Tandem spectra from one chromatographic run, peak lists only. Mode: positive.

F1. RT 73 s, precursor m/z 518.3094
BIG PEAKS (> 33 %): [469.2556]
MID-SIZE PEAKS (8–33 %): [518.3132, 415.2133, 357.2877, 119.0862]
SMALL PEAKS (≤ 8 %): [397.1983, 356.2859, 328.2532, 263.1252, 87.0831]

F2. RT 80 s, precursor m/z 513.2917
BIG PEAKS (> 33 %): [513.2924]
MID-SIZE PEAKS (8–33 %): [453.1582, 59.0626]
SMALL PEAKS (≤ 8 %): [454.2458, 453.1836, 392.9040, 366.9009, 306.8846, 117.1055]

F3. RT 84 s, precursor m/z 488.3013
BIG PEAKS (> 33 %): [327.2531]
MID-SIZE PEAKS (8–33 %): [488.2979, 471.2713, 415.2100, 127.1112, 119.0856]
SMALL PEAKS (≤ 8 %): [355.2859, 299.2180, 281.1327, 135.0801]

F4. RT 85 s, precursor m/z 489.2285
BIG PEAKS (> 33 %): [489.2259, 59.0628]
MID-SIZE PEAKS (8–33 %): [472.2795, 416.2111, 328.2517, 327.2606, 119.0842]
SMALL PEAKS (≤ 8 %): [338.9639, 278.9003, 135.0816]

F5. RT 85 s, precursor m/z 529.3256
BIG PEAKS (> 33 %): [529.3211]
MID-SIZE PEAKS (8–33 %): [427.1897, 409.1768, 59.0635]
SMALL PEAKS (≤ 8 %): [469.1757, 469.1493, 425.1240, 415.2286, 177.1072]

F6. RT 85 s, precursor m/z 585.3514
BIG PEAKS (> 33 %): [585.3523]
MID-SIZE PEAKS (8–33 %): [171.1452, 59.0616]
SMALL PEAKS (≤ 8 %): [288.9535, 113.0951]

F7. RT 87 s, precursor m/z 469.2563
BIG PEAKS (> 33 %): [469.2529, 349.1684, 119.0851]
MID-SIZE PEAKS (8–33 %): [397.2019, 367.1728, 263.1242, 201.1104, 133.0639]
SMALL PEAKS (≤ 8 %): [409.1707, 171.1063]

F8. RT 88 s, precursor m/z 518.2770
BIG PEAKS (> 33 %): [469.2560, 119.0852]
MID-SIZE PEAKS (8–33 %): [397.2003, 263.1294]
SMALL PEAKS (≤ 8 %): [415.2083, 356.2840, 355.2909, 201.1098, 133.0658, 87.0827]

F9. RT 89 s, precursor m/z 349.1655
BIG PEAKS (> 33 %): [349.1664, 267.1608]
MID-SIZE PEAKS (8–33 %): [285.1705]
SMALL PEAKS (≤ 8 %): [303.1809, 57.0727]

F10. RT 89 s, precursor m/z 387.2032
BIG PEAKS (> 33 %): [327.1768, 285.1740, 267.1639]
MID-SIZE PEAKS (8–33 %): [303.1861, 98.9741]
SMALL PEAKS (≤ 8 %): [370.1275, 345.2329, 345.1851, 327.2200, 327.2021]

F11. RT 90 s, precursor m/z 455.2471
BIG PEAKS (> 33 %): [438.3403, 119.0867, 59.0633]
MID-SIZE PEAKS (8–33 %): [438.3529, 414.2611, 263.1237]

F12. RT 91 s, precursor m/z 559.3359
BIG PEAKS (> 33 %): [559.3379, 542.2051]
MID-SIZE PEAKS (8–33 %): [59.0627]
SMALL PEAKS (≤ 8 %): [527.3230, 486.1454, 469.2693, 430.0743, 411.1379, 353.1937, 335.1745]

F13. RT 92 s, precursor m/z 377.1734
BIG PEAKS (> 33 %): [377.1689, 256.9629]
MID-SIZE PEAKS (8–33 %): [274.9719]
SMALL PEAKS (≤ 8 %): [335.0237, 309.1828, 292.9879, 257.9668, 214.9537, 159.1163, 98.9757]

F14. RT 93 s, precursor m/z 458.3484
BIG PEAKS (> 33 %): [458.3427, 441.3188, 315.1771]
MID-SIZE PEAKS (8–33 %): [441.2228, 121.0656]
SMALL PEAKS (≤ 8 %): [247.2043, 165.0899, 133.0857, 89.0606, 85.1018]

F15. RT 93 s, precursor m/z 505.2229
BIG PEAKS (> 33 %): [505.2172]
MID-SIZE PEAKS (8–33 %): [223.0546, 187.0239, 59.0606]
SMALL PEAKS (≤ 8 %): [279.1143]

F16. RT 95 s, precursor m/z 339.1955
BIG PEAKS (> 33 %): [189.1268, 133.0639]
MID-SIZE PEAKS (8–33 %): [339.1911, 256.9639, 158.9981]
SMALL PEAKS (≤ 8 %): [274.9725, 219.0192, 177.0046, 171.1227, 98.9746]

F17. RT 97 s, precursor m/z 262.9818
BIG PEAKS (> 33 %): [262.9813, 104.9930]
MID-SIZE PEAKS (8–33 %): [204.9590, 203.0756, 180.9785, 143.0230, 101.0085, 83.0003]
SMALL PEAKS (≤ 8 %): [143.0573, 143.0374]

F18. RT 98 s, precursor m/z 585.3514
BIG PEAKS (> 33 %): [585.3470]
MID-SIZE PEAKS (8–33 %): [171.1483, 59.0633]
SMALL PEAKS (≤ 8 %): [525.1929, 481.1535, 473.2608, 437.2009, 437.1913, 113.0962, 59.0742]

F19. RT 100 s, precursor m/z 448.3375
BIG PEAKS (> 33 %): [431.2111]
MID-SIZE PEAKS (8–33 %): [448.3345, 348.7218, 340.2068, 225.0440, 133.0888]
SMALL PEAKS (≤ 8 %): [431.1760, 343.2428, 221.1410, 177.1113]

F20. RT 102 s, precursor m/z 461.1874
BIG PEAKS (> 33 %): [461.1826, 433.1561]
MID-SIZE PEAKS (8–33 %): [405.1169, 401.1465, 377.0925, 341.1261, 321.0220, 281.1828, 244.9876]
SMALL PEAKS (≤ 8 %): [341.1989]

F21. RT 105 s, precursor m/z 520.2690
BIG PEAKS (> 33 %): [503.2388]
MID-SIZE PEAKS (8–33 %): [471.2682, 119.0858]
SMALL PEAKS (≤ 8 %): [399.9817, 383.1524, 249.1140, 133.0653, 121.0631, 105.0810, 105.0697]

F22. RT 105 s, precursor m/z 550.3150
BIG PEAKS (> 33 %): [533.2841, 119.0857]
MID-SIZE PEAKS (8–33 %): [438.1910, 413.1920, 309.1282, 237.1616, 133.0653]
SMALL PEAKS (≤ 8 %): [297.1413, 279.1202, 235.1417]

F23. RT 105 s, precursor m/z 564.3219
BIG PEAKS (> 33 %): [564.3159, 88.1126]
MID-SIZE PEAKS (8–33 %): [547.2639, 477.2048, 413.1963, 279.1243, 229.0015]
SMALL PEAKS (≤ 8 %): [477.2271, 133.0648, 119.0829]

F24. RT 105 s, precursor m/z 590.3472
BIG PEAKS (> 33 %): [590.3404, 532.3400, 510.4390]
MID-SIZE PEAKS (8–33 %): [573.3278, 492.1249, 491.2330, 415.1965, 327.2820, 88.1130]
SMALL PEAKS (≤ 8 %): [435.1634]

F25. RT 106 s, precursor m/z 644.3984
BIG PEAKS (> 33 %): [644.3978]
MID-SIZE PEAKS (8–33 %): [584.2521, 88.1116]

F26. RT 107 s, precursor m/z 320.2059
BIG PEAKS (> 33 %): [303.1830, 285.1682, 121.0131]
MID-SIZE PEAKS (8–33 %): [320.2086, 203.0921, 137.0088]
SMALL PEAKS (≤ 8 %): [221.0972, 219.0839, 158.9944, 98.9778]

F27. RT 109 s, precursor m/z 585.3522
BIG PEAKS (> 33 %): [585.3514]
MID-SIZE PEAKS (8–33 %): [171.1497, 59.0631]
SMALL PEAKS (≤ 8 %): [553.2552, 525.3200, 525.0969, 473.2620, 463.1170, 437.1866, 113.0954]

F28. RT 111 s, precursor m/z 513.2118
BIG PEAKS (> 33 %): [513.2125, 457.1517]
MID-SIZE PEAKS (8–33 %): [250.9840]
SMALL PEAKS (≤ 8 %): [455.7000, 393.1838, 187.0136, 186.0767, 185.0804, 184.0706]

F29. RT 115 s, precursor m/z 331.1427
BIG PEAKS (> 33 %): [331.1448, 235.1480, 220.1246]
MID-SIZE PEAKS (8–33 %): [281.1083, 237.1627, 206.0956, 205.1063, 149.0261, 91.0560]
SMALL PEAKS (≤ 8 %): [150.0229]

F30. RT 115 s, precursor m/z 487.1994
BIG PEAKS (> 33 %): [487.1964]
MID-SIZE PEAKS (8–33 %): [353.1274, 219.0518]
SMALL PEAKS (≤ 8 %): [470.2778, 470.2496, 325.2304]

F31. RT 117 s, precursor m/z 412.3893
BIG PEAKS (> 33 %): [412.3908, 59.0641]
SMALL PEAKS (≤ 8 %): [59.2086]

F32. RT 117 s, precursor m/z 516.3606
BIG PEAKS (> 33 %): [355.2832, 327.2520]
MID-SIZE PEAKS (8–33 %): [516.3647, 457.2857]
SMALL PEAKS (≤ 8 %): [499.2801, 413.2597, 155.1422, 127.1125, 104.1071, 57.0726]

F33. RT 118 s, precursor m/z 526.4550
BIG PEAKS (> 33 %): [327.2010]
MID-SIZE PEAKS (8–33 %): [509.4040, 177.1108, 133.0858, 89.0609]
SMALL PEAKS (≤ 8 %): [524.7380, 309.1916, 283.1744, 239.1480, 221.1387]

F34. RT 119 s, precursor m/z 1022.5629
BIG PEAKS (> 33 %): [532.3343]
MID-SIZE PEAKS (8–33 %): [1022.5596]
SMALL PEAKS (≤ 8 %): [510.3511, 473.2596, 104.1081]

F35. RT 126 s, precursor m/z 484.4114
BIG PEAKS (> 33 %): [484.4077]
MID-SIZE PEAKS (8–33 %): [467.3799, 285.1789, 284.1781, 283.1746, 133.0856, 89.0611]
SMALL PEAKS (≤ 8 %): [482.8600, 177.1117, 134.0883]

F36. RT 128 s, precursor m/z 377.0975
BIG PEAKS (> 33 %): [321.0281, 256.9641]
MID-SIZE PEAKS (8–33 %): [274.9772, 241.0633, 223.0501, 147.0200]
SMALL PEAKS (≤ 8 %): [279.1150, 215.1455, 205.0428, 98.9769]

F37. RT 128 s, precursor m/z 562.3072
BIG PEAKS (> 33 %): [562.3149, 531.2742]
MID-SIZE PEAKS (8–33 %): [433.1567, 397.2026, 263.1329, 119.0855, 74.0987]
SMALL PEAKS (≤ 8 %): [545.3039, 545.2430, 411.1829]

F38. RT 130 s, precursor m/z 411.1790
BIG PEAKS (> 33 %): [411.1812, 133.0642]
MID-SIZE PEAKS (8–33 %): [310.1619, 277.1086, 227.1787, 222.9003, 222.7960]
SMALL PEAKS (≤ 8 %): [105.0650]

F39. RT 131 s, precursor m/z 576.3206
BIG PEAKS (> 33 %): [576.3215]
MID-SIZE PEAKS (8–33 %): [531.2736, 88.1133]
SMALL PEAKS (≤ 8 %): [433.1572, 411.1797, 397.1943, 377.1045, 263.1286, 133.0676, 119.0848]

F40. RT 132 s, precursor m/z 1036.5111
BIG PEAKS (> 33 %): [548.3003, 531.2740]
MID-SIZE PEAKS (8–33 %): [1036.5061]
SMALL PEAKS (≤ 8 %): [547.2711, 489.2154, 411.1799, 397.2003, 307.1162, 263.1269, 119.0857]

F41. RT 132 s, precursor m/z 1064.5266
BIG PEAKS (> 33 %): [576.3232]
MID-SIZE PEAKS (8–33 %): [551.4315, 531.2663]
SMALL PEAKS (≤ 8 %): [1064.5425, 1064.5150, 1004.5980, 589.3426, 555.2687, 531.2853, 88.1149]

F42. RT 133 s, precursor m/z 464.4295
BIG PEAKS (> 33 %): [464.4274, 88.1138]
MID-SIZE PEAKS (8–33 %): [171.1365]
SMALL PEAKS (≤ 8 %): [447.3444, 447.1609, 447.1489, 447.1273, 447.1071, 411.3127, 319.2077]

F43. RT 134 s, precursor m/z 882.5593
BIG PEAKS (> 33 %): [533.2732, 532.2786, 394.3506, 377.3257, 195.1233]
MID-SIZE PEAKS (8–33 %): [882.5587, 550.3016, 549.2968, 548.3022, 531.2761]

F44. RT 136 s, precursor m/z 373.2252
BIG PEAKS (> 33 %): [355.2128, 313.2039, 295.1923]
MID-SIZE PEAKS (8–33 %): [373.2258, 332.2818, 315.1623, 271.9414]
SMALL PEAKS (≤ 8 %): [356.3130, 355.2889, 98.9757]

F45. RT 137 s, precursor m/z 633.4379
BIG PEAKS (> 33 %): [573.4138]
MID-SIZE PEAKS (8–33 %): [591.4261, 377.1975, 355.2809]
SMALL PEAKS (≤ 8 %): [592.3941, 574.4189, 551.4337, 471.2007, 453.1823, 395.2074]

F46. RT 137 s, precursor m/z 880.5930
BIG PEAKS (> 33 %): [548.2993, 531.2726]
MID-SIZE PEAKS (8–33 %): [880.5851, 350.3263]
SMALL PEAKS (≤ 8 %): [555.2822, 411.1759, 397.2066, 333.2976, 151.0971, 119.0840]

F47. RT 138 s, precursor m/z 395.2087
BIG PEAKS (> 33 %): [378.3267, 377.1895, 354.2295, 331.1767, 313.2034, 313.1775, 313.1642, 295.1949, 196.1233, 195.1209]

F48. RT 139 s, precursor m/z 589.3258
BIG PEAKS (> 33 %): [589.3254]
MID-SIZE PEAKS (8–33 %): [59.0630]
SMALL PEAKS (≤ 8 %): [587.4404, 531.2709, 529.1663, 311.2517, 119.0884]

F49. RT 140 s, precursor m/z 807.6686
BIG PEAKS (> 33 %): [807.6648, 747.3801, 551.4333, 313.2036]
MID-SIZE PEAKS (8–33 %): [763.3721, 747.4036, 569.4387, 492.3603, 337.2417, 295.1899]

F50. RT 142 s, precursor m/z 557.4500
BIG PEAKS (> 33 %): [557.4500, 301.2107, 59.0630]
MID-SIZE PEAKS (8–33 %): [540.1910, 497.2706, 487.1644, 471.2274, 455.2108, 453.2131, 437.2054]

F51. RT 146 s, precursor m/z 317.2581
BIG PEAKS (> 33 %): [317.2603, 274.9732, 261.1895, 256.9649, 243.1864, 187.1180, 186.1226, 98.9762]
MID-SIZE PEAKS (8–33 %): [242.1798, 121.1024]

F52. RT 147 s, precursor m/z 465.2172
BIG PEAKS (> 33 %): [331.1456, 235.1482, 220.1264]
MID-SIZE PEAKS (8–33 %): [313.1382, 237.1628, 223.1500]
SMALL PEAKS (≤ 8 %): [361.2228, 281.1129, 222.1432, 181.0972]

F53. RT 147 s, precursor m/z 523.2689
BIG PEAKS (> 33 %): [523.2715]
MID-SIZE PEAKS (8–33 %): [59.0631]
SMALL PEAKS (≤ 8 %): [436.9075, 380.9732, 331.1404, 327.1945, 235.1559, 235.1434, 88.1145, 59.0780]

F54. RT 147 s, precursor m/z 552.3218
BIG PEAKS (> 33 %): [552.3252, 88.1125]
MID-SIZE PEAKS (8–33 %): [535.2830]
SMALL PEAKS (≤ 8 %): [331.1422, 237.1632, 119.0849]

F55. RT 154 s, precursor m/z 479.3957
BIG PEAKS (> 33 %): [479.3949, 418.9579]
MID-SIZE PEAKS (8–33 %): [89.1163, 88.1106]

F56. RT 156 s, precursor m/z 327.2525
BIG PEAKS (> 33 %): [309.2146, 292.1949, 215.0252, 127.1164]
MID-SIZE PEAKS (8–33 %): [309.1945, 233.0340, 139.1107, 109.1015, 57.0736]
SMALL PEAKS (≤ 8 %): [128.9519]

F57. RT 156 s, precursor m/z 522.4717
BIG PEAKS (> 33 %): [522.4774, 327.2459, 88.1134]
MID-SIZE PEAKS (8–33 %): [505.2020, 505.1798, 449.1585, 449.1351, 379.1110]
SMALL PEAKS (≤ 8 %): [449.1136, 393.0749]

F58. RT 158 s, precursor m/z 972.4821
BIG PEAKS (> 33 %): [637.3030]
MID-SIZE PEAKS (8–33 %): [972.4785, 654.3297, 581.2407]
SMALL PEAKS (≤ 8 %): [525.1766]

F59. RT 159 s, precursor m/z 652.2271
BIG PEAKS (> 33 %): [635.2922]
MID-SIZE PEAKS (8–33 %): [644.3241, 637.2920, 579.2266]
SMALL PEAKS (≤ 8 %): [643.2993]

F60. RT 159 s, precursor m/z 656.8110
BIG PEAKS (> 33 %): [639.3086, 637.3016, 583.2454]
MID-SIZE PEAKS (8–33 %): [656.8071, 582.2426, 581.2385, 527.1810]
SMALL PEAKS (≤ 8 %): [654.3297, 526.1803, 525.1779]

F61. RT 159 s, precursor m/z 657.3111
BIG PEAKS (> 33 %): [640.3118, 637.3029]
MID-SIZE PEAKS (8–33 %): [639.3109, 638.3062, 584.2470, 583.2440, 582.2416, 581.2411]
SMALL PEAKS (≤ 8 %): [654.3315, 528.1837]

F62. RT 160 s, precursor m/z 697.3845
BIG PEAKS (> 33 %): [637.3023, 581.2396]
MID-SIZE PEAKS (8–33 %): [525.1753]
SMALL PEAKS (≤ 8 %): [659.2844, 638.3116, 582.2474, 469.1151, 393.0861, 337.0259, 59.0630]

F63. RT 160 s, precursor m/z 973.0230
BIG PEAKS (> 33 %): [638.3068, 637.3019]
MID-SIZE PEAKS (8–33 %): [655.3317, 654.3293, 581.2401]
SMALL PEAKS (≤ 8 %): [582.2422, 525.1779]

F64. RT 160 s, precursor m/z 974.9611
BIG PEAKS (> 33 %): [974.9521, 659.2839, 637.3019]
MID-SIZE PEAKS (8–33 %): [654.3275, 639.3072, 638.2990, 581.2394]
SMALL PEAKS (≤ 8 %): [966.4354, 655.3314, 640.3082]

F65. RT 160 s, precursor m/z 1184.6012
BIG PEAKS (> 33 %): [1184.5929, 531.2720]
MID-SIZE PEAKS (8–33 %): [548.2976]
SMALL PEAKS (≤ 8 %): [654.3291, 637.2986, 411.1794, 397.1990, 307.1162, 263.1269, 119.0851]

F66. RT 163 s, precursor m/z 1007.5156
BIG PEAKS (> 33 %): [724.4076, 637.3026]
MID-SIZE PEAKS (8–33 %): [1007.5236, 947.5076, 654.3279, 581.2429, 371.3036, 370.2989, 369.2968]
SMALL PEAKS (≤ 8 %): [638.3043]

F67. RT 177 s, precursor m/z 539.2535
BIG PEAKS (> 33 %): [539.2556, 159.0801]
MID-SIZE PEAKS (8–33 %): [483.1930, 231.0771, 175.0138]
SMALL PEAKS (≤ 8 %): [253.1251, 234.1279, 133.0698, 131.0853, 107.0480]

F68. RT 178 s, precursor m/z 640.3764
BIG PEAKS (> 33 %): [640.3759, 102.1280]
SMALL PEAKS (≤ 8 %): [543.1086, 60.0809]

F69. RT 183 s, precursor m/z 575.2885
BIG PEAKS (> 33 %): [433.1529]
MID-SIZE PEAKS (8–33 %): [519.2239, 377.0904, 335.1752]
SMALL PEAKS (≤ 8 %): [557.4581, 450.9052, 321.0290, 279.1152, 271.2033, 223.0519]

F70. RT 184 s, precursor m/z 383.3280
BIG PEAKS (> 33 %): [383.3278]
MID-SIZE PEAKS (8–33 %): [338.9753, 323.2189]
SMALL PEAKS (≤ 8 %): [341.2437, 339.0104, 325.2860, 296.9550, 109.0992, 95.0976, 59.0630]

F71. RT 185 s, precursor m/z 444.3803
BIG PEAKS (> 33 %): [444.3853, 59.0622]
SMALL PEAKS (≤ 8 %): [427.2317, 324.2292]

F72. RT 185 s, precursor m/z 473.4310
BIG PEAKS (> 33 %): [473.4321, 88.1124]
MID-SIZE PEAKS (8–33 %): [59.0609]

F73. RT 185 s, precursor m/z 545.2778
BIG PEAKS (> 33 %): [435.1680, 229.0041]
MID-SIZE PEAKS (8–33 %): [545.2858, 356.2834, 183.0397]
SMALL PEAKS (≤ 8 %): [384.3119, 383.3109, 379.1104, 355.2941, 355.2770]

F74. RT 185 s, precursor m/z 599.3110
BIG PEAKS (> 33 %): [599.3118, 531.2656]
MID-SIZE PEAKS (8–33 %): [397.2007, 119.0847, 69.0435]
SMALL PEAKS (≤ 8 %): [69.0537]

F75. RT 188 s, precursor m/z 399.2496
BIG PEAKS (> 33 %): [399.2469, 338.9660, 256.9632]
MID-SIZE PEAKS (8–33 %): [356.9796, 338.9818, 274.9736, 199.0724]
SMALL PEAKS (≤ 8 %): [381.3026, 299.1689, 143.0086]

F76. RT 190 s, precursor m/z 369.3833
BIG PEAKS (> 33 %): [369.3856, 324.3227]
SMALL PEAKS (≤ 8 %): [71.0886]

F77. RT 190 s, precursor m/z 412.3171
BIG PEAKS (> 33 %): [412.3226, 352.3118, 330.2471, 275.2561]
MID-SIZE PEAKS (8–33 %): [395.3006, 351.3052, 329.2452, 107.0677]
SMALL PEAKS (≤ 8 %): [107.0770, 89.0584]

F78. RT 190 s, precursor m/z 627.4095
BIG PEAKS (> 33 %): [219.1725]
MID-SIZE PEAKS (8–33 %): [567.2917]
SMALL PEAKS (≤ 8 %): [610.3879, 591.3152, 567.2311, 567.2144, 59.0746, 59.0620]

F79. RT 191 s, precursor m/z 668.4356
BIG PEAKS (> 33 %): [608.4977, 324.2307, 323.2262]
MID-SIZE PEAKS (8–33 %): [626.5014, 342.2380, 341.2375, 328.2161, 327.2261, 310.2147, 309.2093]

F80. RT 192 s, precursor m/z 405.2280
BIG PEAKS (> 33 %): [405.2258, 341.2346, 323.2254]
MID-SIZE PEAKS (8–33 %): [345.2156]
SMALL PEAKS (≤ 8 %): [382.2548, 364.2504, 237.2336]

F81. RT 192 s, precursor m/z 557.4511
BIG PEAKS (> 33 %): [557.4551, 374.0951, 59.0641]
MID-SIZE PEAKS (8–33 %): [539.2668, 371.2235, 59.0700]

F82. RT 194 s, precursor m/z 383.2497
BIG PEAKS (> 33 %): [323.2254]
MID-SIZE PEAKS (8–33 %): [383.2526, 341.2365]
SMALL PEAKS (≤ 8 %): [359.2513, 342.2398, 324.2309, 324.2191, 322.1924, 309.2004]

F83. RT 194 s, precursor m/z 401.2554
BIG PEAKS (> 33 %): [343.1971, 323.2266]
MID-SIZE PEAKS (8–33 %): [401.2576, 383.3138, 383.2378]
SMALL PEAKS (≤ 8 %): [341.2412, 60.0673, 59.0630]

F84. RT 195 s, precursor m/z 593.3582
BIG PEAKS (> 33 %): [593.3608]
MID-SIZE PEAKS (8–33 %): [475.2979, 419.2436, 419.2222, 363.1666, 307.1121]
SMALL PEAKS (≤ 8 %): [576.3514, 520.3075, 363.1935]

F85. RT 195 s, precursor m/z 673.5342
BIG PEAKS (> 33 %): [673.5354, 329.2423]
MID-SIZE PEAKS (8–33 %): [367.2815]
SMALL PEAKS (≤ 8 %): [631.5154, 631.4963, 613.4998, 389.2601, 347.2550, 315.2272]

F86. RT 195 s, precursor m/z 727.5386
BIG PEAKS (> 33 %): [667.5162]
MID-SIZE PEAKS (8–33 %): [727.5384, 607.4961, 443.2677, 383.2496, 323.2268, 309.2095]
SMALL PEAKS (≤ 8 %): [685.5209, 341.2344, 327.2221]

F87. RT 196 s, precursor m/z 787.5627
BIG PEAKS (> 33 %): [787.5529, 727.5370, 667.5121, 443.2672]
MID-SIZE PEAKS (8–33 %): [727.4790, 727.4421, 607.5049, 607.4805, 383.2516, 309.2065]

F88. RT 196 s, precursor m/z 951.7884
BIG PEAKS (> 33 %): [667.5137]
MID-SIZE PEAKS (8–33 %): [951.7881, 891.7677, 607.4948]
SMALL PEAKS (≤ 8 %): [909.7676, 685.5402, 685.5172, 383.2437, 323.2257, 309.2109]

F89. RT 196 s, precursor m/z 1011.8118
BIG PEAKS (> 33 %): [1011.8015, 667.5140]
MID-SIZE PEAKS (8–33 %): [951.7853, 727.5369]
SMALL PEAKS (≤ 8 %): [951.7253, 951.6800, 727.4609, 685.5398, 443.2728, 309.2104]

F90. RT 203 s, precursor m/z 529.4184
BIG PEAKS (> 33 %): [512.3745, 469.2871, 423.2478, 59.0644]
MID-SIZE PEAKS (8–33 %): [375.2283, 364.9141, 320.9106, 128.9690, 59.0836, 59.0745]

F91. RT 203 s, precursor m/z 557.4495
BIG PEAKS (> 33 %): [557.4503]
MID-SIZE PEAKS (8–33 %): [540.2839, 497.2208, 495.2370, 356.0740, 59.0624]
SMALL PEAKS (≤ 8 %): [406.2070, 374.1096, 332.9292, 59.0752]

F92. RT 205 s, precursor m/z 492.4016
BIG PEAKS (> 33 %): [475.2950, 102.1281]
MID-SIZE PEAKS (8–33 %): [492.3992, 419.2350, 363.1729, 307.1101, 251.0490]
SMALL PEAKS (≤ 8 %): [457.1691, 369.0151, 60.0819]

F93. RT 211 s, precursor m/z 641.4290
BIG PEAKS (> 33 %): [641.4219, 219.1739]
MID-SIZE PEAKS (8–33 %): [624.3975]
SMALL PEAKS (≤ 8 %): [250.1933, 250.1744, 203.1456]

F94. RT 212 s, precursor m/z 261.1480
BIG PEAKS (> 33 %): [98.9762]
MID-SIZE PEAKS (8–33 %): [201.0299, 180.9822, 159.9976, 158.9984, 141.0076, 140.0018, 116.9789, 99.9765]
SMALL PEAKS (≤ 8 %): [121.0225]

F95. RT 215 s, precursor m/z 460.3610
BIG PEAKS (> 33 %): [460.3589, 355.2820, 327.2521, 299.2190, 271.1895]
MID-SIZE PEAKS (8–33 %): [363.3069, 299.1891, 127.1117, 69.0467]
SMALL PEAKS (≤ 8 %): [155.1426]

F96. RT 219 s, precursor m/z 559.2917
BIG PEAKS (> 33 %): [559.2936]
MID-SIZE PEAKS (8–33 %): [417.1544, 361.0943, 305.0316]
SMALL PEAKS (≤ 8 %): [503.2294, 413.2584, 399.1468, 271.2005, 223.0549, 165.0302]

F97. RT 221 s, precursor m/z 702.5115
BIG PEAKS (> 33 %): [702.5148]
MID-SIZE PEAKS (8–33 %): [391.2830, 177.0909]
SMALL PEAKS (≤ 8 %): [685.5170, 685.3333, 503.2878, 312.3253, 279.1609, 149.0258, 133.0674]

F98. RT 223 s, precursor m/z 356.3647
BIG PEAKS (> 33 %): [59.0631]
MID-SIZE PEAKS (8–33 %): [339.3165, 298.3069, 253.1410]
SMALL PEAKS (≤ 8 %): [339.3429, 303.2874, 298.3247, 253.2577, 249.1879, 161.0947]

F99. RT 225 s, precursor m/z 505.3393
BIG PEAKS (> 33 %): [505.3345]
MID-SIZE PEAKS (8–33 %): [460.9547, 338.2249, 59.0654]
SMALL PEAKS (≤ 8 %): [400.9774, 134.0613, 133.0622]

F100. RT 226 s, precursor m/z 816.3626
BIG PEAKS (> 33 %): [816.3629, 665.2611]
MID-SIZE PEAKS (8–33 %): [799.3337, 781.3218, 133.0644]
SMALL PEAKS (≤ 8 %): [799.3810, 647.2672, 515.1968, 313.0867, 249.1139]

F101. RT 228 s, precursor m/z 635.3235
BIG PEAKS (> 33 %): [635.3264]
MID-SIZE PEAKS (8–33 %): [579.2764, 579.2588, 523.1998]
SMALL PEAKS (≤ 8 %): [523.2231, 467.1505, 467.1302, 361.1060, 219.1738, 185.1308]

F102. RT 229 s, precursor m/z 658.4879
BIG PEAKS (> 33 %): [658.4891]
MID-SIZE PEAKS (8–33 %): [177.0897]
SMALL PEAKS (≤ 8 %): [459.2532, 413.2697, 221.1086, 219.1987, 177.1152, 133.0670]

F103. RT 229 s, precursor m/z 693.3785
BIG PEAKS (> 33 %): [693.3781]
MID-SIZE PEAKS (8–33 %): [438.9617, 59.0645]
SMALL PEAKS (≤ 8 %): [633.2485, 631.1840, 561.1805, 415.2575]

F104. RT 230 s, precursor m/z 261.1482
BIG PEAKS (> 33 %): [158.9983, 140.0028, 98.9768]
MID-SIZE PEAKS (8–33 %): [201.0641, 177.0065, 160.0365, 160.0001, 159.0345, 141.0032, 99.9789]

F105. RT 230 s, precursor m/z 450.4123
BIG PEAKS (> 33 %): [59.0631]
MID-SIZE PEAKS (8–33 %): [450.4160, 433.3876, 347.3134]
SMALL PEAKS (≤ 8 %): [433.4113, 151.0933, 133.0873, 89.0613, 60.0694, 60.0619]

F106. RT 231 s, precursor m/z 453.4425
BIG PEAKS (> 33 %): [453.4378, 240.1512, 239.1517, 59.0627]
MID-SIZE PEAKS (8–33 %): [435.4217, 435.3878, 356.2826, 239.1386, 118.0852]
SMALL PEAKS (≤ 8 %): [90.0641]

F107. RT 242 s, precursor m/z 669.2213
BIG PEAKS (> 33 %): [669.2173]
MID-SIZE PEAKS (8–33 %): [562.8988, 546.8781, 544.8419, 504.9098, 414.2707, 279.0887, 219.1739, 59.0627]
SMALL PEAKS (≤ 8 %): [474.9178]

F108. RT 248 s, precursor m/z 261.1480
BIG PEAKS (> 33 %): [159.9989, 158.9967, 98.9761]
MID-SIZE PEAKS (8–33 %): [220.0594, 160.0370, 159.0315, 141.0053, 140.0025, 116.9875, 99.9809]

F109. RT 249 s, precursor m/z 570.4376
BIG PEAKS (> 33 %): [570.4417, 177.0893]
MID-SIZE PEAKS (8–33 %): [371.2200]
SMALL PEAKS (≤ 8 %): [535.4561, 413.2596, 371.1949, 177.1138, 133.0873, 133.0639, 89.0638]

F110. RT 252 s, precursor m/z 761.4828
BIG PEAKS (> 33 %): [761.4830, 219.1742]
MID-SIZE PEAKS (8–33 %): [744.4561]
SMALL PEAKS (≤ 8 %): [688.3946, 632.3314, 203.1425, 179.1063]

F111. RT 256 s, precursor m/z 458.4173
BIG PEAKS (> 33 %): [441.3192, 88.1131]
MID-SIZE PEAKS (8–33 %): [458.4111, 398.2974]
SMALL PEAKS (≤ 8 %): [417.2861, 357.2690, 297.2083, 286.1690, 199.9890, 173.0448]

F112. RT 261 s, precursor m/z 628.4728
BIG PEAKS (> 33 %): [628.4766, 177.0898]
MID-SIZE PEAKS (8–33 %): [611.4377]
SMALL PEAKS (≤ 8 %): [611.4830, 485.3502, 477.3665, 467.4009, 415.2407, 371.0963, 355.0628]

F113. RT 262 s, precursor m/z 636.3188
BIG PEAKS (> 33 %): [619.2919]
MID-SIZE PEAKS (8–33 %): [636.3205, 589.2842]
SMALL PEAKS (≤ 8 %): [617.3054, 563.2254, 533.2094, 417.2161, 117.0096]

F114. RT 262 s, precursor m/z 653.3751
BIG PEAKS (> 33 %): [447.1745, 447.1586]
MID-SIZE PEAKS (8–33 %): [556.4359, 489.2427, 413.2656, 413.2556, 369.1734, 262.9781, 227.0480, 59.0658]

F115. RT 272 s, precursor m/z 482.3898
BIG PEAKS (> 33 %): [482.3956, 465.3691, 283.1623, 177.0912, 133.0646]
MID-SIZE PEAKS (8–33 %): [441.2955, 133.0926]
SMALL PEAKS (≤ 8 %): [465.4044, 133.0856, 89.0609]

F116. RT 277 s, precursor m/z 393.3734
BIG PEAKS (> 33 %): [151.0286, 150.0265, 149.0232]
MID-SIZE PEAKS (8–33 %): [393.3727, 281.1654, 169.0388, 168.0370, 167.0334, 109.1009]
SMALL PEAKS (≤ 8 %): [71.0876]

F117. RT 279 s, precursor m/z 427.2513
BIG PEAKS (> 33 %): [427.2505]
MID-SIZE PEAKS (8–33 %): [247.0633, 194.9955, 179.0005, 164.9864]
SMALL PEAKS (≤ 8 %): [347.1524, 263.0670, 210.9838, 196.9713, 180.9812]

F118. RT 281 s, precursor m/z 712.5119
BIG PEAKS (> 33 %): [712.5106]
MID-SIZE PEAKS (8–33 %): [88.1135]
SMALL PEAKS (≤ 8 %): [322.2124]

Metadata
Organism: Homo sapiens
Method: positive mode
Clinical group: epiretinal membrane
Material: vitreous body
Title: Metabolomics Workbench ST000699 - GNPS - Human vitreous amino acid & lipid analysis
